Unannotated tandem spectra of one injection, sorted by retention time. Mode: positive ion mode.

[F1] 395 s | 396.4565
[396.4563]=100
[134.0869]=7
[315.2162]=7
[289.1983]=5
[368.4080]=5
[342.8731]=5
[377.2520]=5
[333.2345]=5
[175.0976]=5
[290.2067]=4
[315.8305]=4
[316.2334]=4
[151.0885]=4
[271.1972]=4
[378.1677]=4
[244.1700]=4
[331.2089]=4
[313.2109]=4

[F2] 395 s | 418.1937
[395.1796]=100
[315.2158]=59
[413.1876]=53
[333.2278]=47
[396.1696]=40
[271.1902]=34
[377.1646]=32
[397.2098]=31
[378.1677]=27
[341.2186]=27
[297.2089]=26
[269.2039]=24
[415.1973]=24
[188.7792]=23
[414.2032]=21
[289.2126]=21
[288.1951]=20
[395.6737]=20

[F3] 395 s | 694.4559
[276.2928]=100
[259.2658]=74
[281.2449]=73
[356.2496]=34
[197.2246]=22
[277.2933]=22
[389.2740]=22
[600.5166]=21
[262.0242]=20
[583.4343]=20
[168.1081]=19
[396.2357]=19
[113.1322]=18
[636.4430]=18
[99.1150]=18
[635.4141]=17
[127.1530]=16
[198.2281]=16

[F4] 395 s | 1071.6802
[281.2450]=100
[361.1987]=30
[699.4110]=27
[732.4005]=26
[635.4196]=26
[282.2535]=23
[383.1854]=21
[636.4202]=18
[356.2498]=18
[700.4199]=17
[651.3832]=13
[253.1811]=12
[395.1780]=10
[377.1848]=10
[571.4391]=10
[737.3554]=9
[277.2902]=9
[380.2273]=9

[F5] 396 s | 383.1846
[383.1832]=100
[107.0693]=35
[303.2846]=18
[87.1048]=16
[142.9406]=16
[309.1184]=13
[109.0734]=13
[304.2929]=12
[187.0235]=12
[256.1968]=11
[287.2104]=11
[270.1605]=10
[186.1470]=10
[341.2149]=10
[188.0288]=10
[185.0475]=9
[142.9846]=9

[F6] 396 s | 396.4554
[396.4561]=100
[271.1956]=12
[315.2234]=11
[229.1072]=6
[316.2317]=6
[302.1259]=5
[158.9367]=5
[176.0961]=5
[377.1825]=5
[289.1983]=5
[269.1770]=5
[351.2319]=5
[151.1129]=5
[182.9844]=4
[361.3032]=4
[253.1796]=4
[306.7009]=4
[394.2911]=4

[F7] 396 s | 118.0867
[118.0863]=100
[100.9982]=13

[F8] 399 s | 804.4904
[325.2711]=100
[405.2281]=59
[723.4720]=23
[326.2738]=21
[421.1931]=11
[439.2019]=10
[359.2462]=8
[406.2318]=8
[724.4825]=7
[341.2434]=6
[725.4716]=5
[304.2974]=4
[407.2261]=4

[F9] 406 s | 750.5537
[324.2892]=100
[369.2944]=17
[325.2912]=13
[370.2682]=8
[449.2507]=8
[307.2628]=8
[326.3074]=8
[370.2953]=6
[172.1452]=6
[671.4980]=5
[649.4578]=5
[306.2807]=5
[98.9821]=5
[308.2591]=5
[177.0733]=5
[264.2523]=5
[349.3191]=5
[256.2220]=4

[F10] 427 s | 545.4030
[545.4016]=100
[89.0602]=6
[257.2162]=5
[463.2410]=5
[475.7241]=5
[504.3397]=5
[502.3638]=5
[524.8127]=4
[499.3785]=4
[133.0851]=4
[499.8627]=4
[542.4564]=4
[527.8046]=3
[525.4186]=3
[537.2551]=3
[271.9247]=3
[433.1028]=3
[475.2819]=3

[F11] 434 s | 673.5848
[348.2869]=100
[349.2890]=32
[591.4335]=13
[590.4370]=13
[622.9379]=13
[124.0736]=13
[516.7589]=11
[563.8218]=11
[621.8368]=11
[285.0880]=11
[179.0310]=10
[350.3601]=10
[558.7634]=10
[622.8832]=10
[552.7878]=10
[668.4617]=10
[603.8981]=9
[513.1813]=9

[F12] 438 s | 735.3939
[735.3915]=100
[635.4655]=56
[634.4631]=35
[633.4598]=31
[518.1658]=26
[191.0420]=26
[604.3140]=26
[655.4983]=25
[615.4330]=24
[688.1422]=24
[676.4738]=24
[463.1550]=23
[729.0667]=23
[641.2816]=23
[239.0849]=22
[598.0990]=22
[557.2517]=21
[691.7610]=20

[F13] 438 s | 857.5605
[760.5760]=100
[761.5841]=30
[765.5353]=30
[381.9735]=29
[556.9327]=29
[363.2214]=25
[526.1110]=25
[133.0827]=24
[283.2652]=24
[423.2461]=24
[616.8058]=24
[765.5867]=24
[441.2077]=23
[99.1150]=23
[348.2834]=22
[599.7239]=22
[177.1172]=20
[265.1710]=20

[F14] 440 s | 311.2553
[311.2582]=100
[175.0766]=30
[209.1178]=28
[149.0937]=23
[287.0150]=23
[153.1210]=22
[110.1014]=21
[197.0402]=19
[237.8677]=19
[168.0694]=17
[255.1256]=16
[173.9761]=15
[297.1772]=15
[178.9860]=15
[268.2588]=15
[107.9654]=11

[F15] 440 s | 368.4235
[368.4279]=100
[324.3278]=22
[174.0023]=15
[210.9111]=13
[298.8623]=12
[322.3005]=10
[306.2867]=10
[268.2588]=8
[309.1743]=7
[327.2266]=7
[289.0800]=3

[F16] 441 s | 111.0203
[99.0130]=100
[88.0256]=99
[97.0262]=97
[96.0047]=77
[99.0378]=42
[106.0344]=39
[99.9858]=30

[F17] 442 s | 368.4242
[368.4272]=100
[366.4082]=22
[324.3237]=18
[311.1208]=17
[323.3220]=15
[143.9537]=14
[311.2611]=14
[142.9370]=13
[299.1544]=12
[360.9403]=12
[253.9900]=11
[267.1625]=11
[299.1028]=9
[307.2825]=7
[216.0874]=4
[351.8245]=4

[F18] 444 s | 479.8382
[411.2156]=100
[479.8453]=96
[362.2374]=72
[232.1355]=69
[89.0578]=64
[371.2335]=63
[463.2610]=53
[333.1912]=46
[102.0721]=45
[283.2053]=42
[412.2153]=40
[85.1015]=39
[163.0255]=38
[133.0884]=36
[207.0259]=34
[340.2207]=34
[376.2336]=33
[460.3277]=33

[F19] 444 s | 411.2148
[411.2167]=100
[142.9372]=32
[321.1276]=11
[199.9253]=11
[84.9933]=10
[393.3840]=8
[409.2700]=8
[308.3013]=8
[369.3093]=8
[310.0246]=8
[331.2495]=7
[395.8404]=7
[371.1722]=7
[144.9359]=7
[408.0161]=5
[328.0438]=5
[291.8178]=5
[122.9669]=4

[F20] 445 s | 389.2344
[309.2785]=100
[310.2785]=51
[125.0346]=13
[227.0328]=12
[312.2057]=12
[355.2489]=10
[354.4213]=10
[295.1931]=8
[312.2830]=8
[312.2373]=8
[311.3141]=8
[311.2896]=8
[176.0171]=7
[312.9122]=7
[299.0585]=6
[149.0114]=6
[387.3000]=5
[310.0421]=5

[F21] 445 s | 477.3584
[411.2078]=100
[393.0883]=55
[181.9909]=40
[188.0971]=37
[329.3124]=36
[397.2458]=35
[376.2259]=34
[380.2547]=34
[383.0355]=32
[366.2440]=32
[287.1534]=31
[412.2234]=31
[471.3247]=31
[144.0732]=31
[377.2315]=29
[471.8358]=29
[330.2439]=28
[371.2259]=28

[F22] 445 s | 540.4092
[327.2018]=100
[507.5039]=67
[215.1506]=55
[412.2241]=45
[517.2438]=43
[411.2126]=42
[233.1786]=41
[301.1973]=41
[495.3882]=39
[449.1949]=38
[525.4279]=36
[339.9934]=35
[538.4363]=34
[297.2323]=33
[413.2169]=33
[144.9335]=32
[524.4258]=31
[189.0389]=30

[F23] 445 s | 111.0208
[99.0162]=100
[97.0106]=72
[87.0028]=65
[88.0257]=64
[97.0302]=58
[100.0098]=48
[90.0064]=47

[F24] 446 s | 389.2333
[309.2769]=100
[310.2850]=39
[387.2646]=16
[190.9763]=13
[311.2980]=13
[309.2340]=12
[195.1223]=10
[387.1982]=10
[185.1017]=10
[345.1521]=9
[164.9859]=9
[387.3233]=8
[207.1260]=8
[264.2398]=8
[247.2365]=7
[311.1247]=5

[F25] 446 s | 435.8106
[329.1883]=100
[427.2990]=66
[166.0882]=61
[89.0583]=54
[144.0779]=54
[133.0842]=50
[424.8350]=41
[377.2111]=36
[112.1238]=32
[318.1917]=31
[330.2366]=31
[188.1407]=31
[254.1434]=31
[427.8110]=29
[298.1652]=29
[124.0761]=28
[393.2183]=26
[285.1658]=26

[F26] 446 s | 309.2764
[309.2754]=100
[135.0487]=51
[174.9873]=48
[249.1501]=43
[258.8801]=35
[184.0861]=33
[236.8847]=30
[277.7185]=5

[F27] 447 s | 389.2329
[309.2742]=100
[310.2787]=36
[193.0974]=11
[197.2272]=10
[149.0309]=9
[210.1178]=9
[285.1588]=8
[216.8684]=8
[303.2014]=8
[305.3688]=7
[316.0954]=7
[309.3351]=7
[305.7476]=6
[187.8951]=6
[315.3183]=6
[161.0817]=5
[309.8283]=5
[351.3101]=5

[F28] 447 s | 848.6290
[848.6252]=100
[846.2837]=28
[221.1609]=27
[810.4047]=22
[543.1738]=20
[809.3787]=20
[711.4126]=20
[807.9951]=19
[493.9373]=19
[610.8610]=19
[792.8210]=19
[504.4018]=18
[627.4919]=18
[177.1138]=17
[177.0126]=17
[297.9384]=17
[411.2104]=17
[637.3759]=16

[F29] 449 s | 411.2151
[411.2173]=100
[142.9360]=10
[307.1676]=6
[144.9343]=6
[214.1804]=5
[364.3211]=5
[226.8439]=4
[99.1131]=4
[358.3692]=4
[99.1289]=3
[224.2523]=3
[339.2457]=3
[297.2458]=3
[310.2694]=3
[111.1176]=3
[409.2455]=3
[288.7928]=2

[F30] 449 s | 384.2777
[304.3225]=100
[155.1747]=51
[287.2988]=44
[225.2527]=44
[178.8105]=36
[266.8215]=33
[100.1230]=32
[285.1723]=31
[288.2963]=30
[242.1549]=30
[188.0942]=28
[148.0058]=26
[141.1600]=24
[149.0962]=23
[336.2206]=22
[305.3240]=21
[377.2520]=21
[339.2311]=19

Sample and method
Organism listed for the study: Homo sapiens
Mass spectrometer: maXis
Material: personal beauty product
Method: UPLC-Q-TOF maXis positive mode
Data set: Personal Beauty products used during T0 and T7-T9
